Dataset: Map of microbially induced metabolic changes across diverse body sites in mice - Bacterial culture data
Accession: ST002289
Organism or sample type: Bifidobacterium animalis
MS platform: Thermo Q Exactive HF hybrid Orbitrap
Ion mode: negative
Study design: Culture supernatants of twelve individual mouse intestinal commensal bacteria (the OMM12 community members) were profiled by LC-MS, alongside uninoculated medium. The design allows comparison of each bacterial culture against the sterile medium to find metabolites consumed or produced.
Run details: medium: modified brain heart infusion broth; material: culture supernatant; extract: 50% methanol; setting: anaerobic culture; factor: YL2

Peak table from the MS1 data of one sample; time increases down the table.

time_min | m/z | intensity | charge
4.24 | 121.912 | 2.2e4 | -
4.24 | 201.926 | 2.0e4 | -
4.24 | 102.027 | 1.8e4 | -
4.24 | 285.839 | 1.4e4 | -
4.24 | 292.859 | 1.4e4 | -
4.24 | 424.147 | 1.3e4 | -
4.24 | 412.029 | 1.2e4 | -
4.24 | 351.091 | 1.2e4 | -
4.25 | 376.163 | 8.3e4 | 1
4.25 | 243.819 | 8.1e4 | -
4.25 | 388.186 | 6.9e4 | 1
4.25 | 203.905 | 4.7e4 | -
4.25 | 125.024 | 4.4e4 | -
4.25 | 301.103 | 3.6e4 | -
4.25 | 206.854 | 3.0e4 | -
4.25 | 183.847 | 2.0e4 | -
4.25 | 520.249 | 1.9e4 | -
4.25 | 236.894 | 1.8e4 | -
4.25 | 186.903 | 1.8e4 | -
4.25 | 262.833 | 1.6e4 | -
4.25 | 169.989 | 1.5e4 | -
4.25 | 324.839 | 1.4e4 | -
4.25 | 97.968 | 1.4e4 | -
4.25 | 260.112 | 1.3e4 | -
4.25 | 245.816 | 1.2e4 | -
4.25 | 424.162 | 1.1e4 | -
4.27 | 128.959 | 9.8e4 | -
4.27 | 117.928 | 8.1e4 | -
4.27 | 88.040 | 6.9e4 | -
4.27 | 218.032 | 5.0e4 | -
4.27 | 131.046 | 4.0e4 | -
4.27 | 217.036 | 3.2e4 | -
4.27 | 326.926 | 2.7e4 | -
4.27 | 213.123 | 2.6e4 | -
4.27 | 343.080 | 2.3e4 | -
4.27 | 251.851 | 2.2e4 | -
4.27 | 57.967 | 2.0e4 | -
4.27 | 393.186 | 1.7e4 | -
4.27 | 468.098 | 1.5e4 | -
4.27 | 181.877 | 1.4e4 | -
4.27 | 98.949 | 1.3e4 | -
4.27 | 244.908 | 1.2e4 | -
4.27 | 282.081 | 1.2e4 | -
4.27 | 440.111 | 1.2e4 | -
4.27 | 258.923 | 1.2e4 | -
4.27 | 322.071 | 1.1e4 | -
4.27 | 107.034 | 1.1e4 | -
4.28 | 89.008 | 4.5e4 | -
4.28 | 311.108 | 3.4e4 | -
4.28 | 172.946 | 1.9e4 | -
4.28 | 301.833 | 1.6e4 | -
4.28 | 362.902 | 1.5e4 | -
4.28 | 148.062 | 1.4e4 | -
4.28 | 267.943 | 1.4e4 | -
4.28 | 313.175 | 1.2e4 | -
4.28 | 186.933 | 1.1e4 | -
4.29 | 232.931 | 6.6e4 | -
4.29 | 157.871 | 5.5e4 | -
4.29 | 425.202 | 2.2e4 | -
4.29 | 118.926 | 2.0e4 | -
4.29 | 180.972 | 1.5e4 | -
4.29 | 207.050 | 1.4e4 | -
4.29 | 95.050 | 1.4e4 | -
4.29 | 194.045 | 1.2e4 | -
4.29 | 186.953 | 1.1e4 | -
4.30 | 309.118 | 7.2e4 | 1
4.30 | 341.893 | 5.2e4 | -
4.30 | 139.039 | 2.0e4 | -
4.30 | 183.029 | 1.7e4 | -
4.30 | 266.075 | 1.6e4 | -
4.30 | 227.959 | 1.5e4 | -
4.30 | 126.952 | 1.2e4 | -
4.31 | 303.919 | 6.7e4 | -
4.31 | 339.896 | 5.5e4 | -
4.31 | 305.916 | 3.8e4 | -
4.31 | 102.956 | 3.7e4 | -
4.31 | 168.988 | 3.4e4 | -
4.31 | 202.071 | 3.1e4 | -
4.31 | 212.978 | 2.9e4 | -
4.31 | 167.836 | 2.4e4 | -
4.31 | 151.996 | 1.9e4 | -
4.31 | 297.078 | 1.9e4 | -
4.31 | 197.042 | 1.4e4 | -
4.31 | 245.077 | 1.3e4 | -
4.32 | 226.801 | 4.7e4 | -
4.32 | 170.045 | 4.2e4 | -
4.32 | 89.040 | 3.9e4 | -
4.32 | 144.959 | 3.7e4 | -
4.32 | 461.107 | 3.6e4 | 1
4.32 | 136.862 | 3.5e4 | -
4.32 | 169.833 | 2.6e4 | -
4.32 | 79.957 | 1.3e4 | -
4.33 | 114.933 | 3.4e4 | -
4.33 | 283.128 | 2.2e4 | -
4.34 | 134.864 | 9.3e4 | -
4.34 | 100.925 | 5.0e4 | -
4.34 | 214.071 | 3.5e4 | -
4.34 | 180.899 | 1.8e4 | -
4.34 | 101.924 | 1.4e4 | -
4.34 | 207.049 | 1.3e4 | -
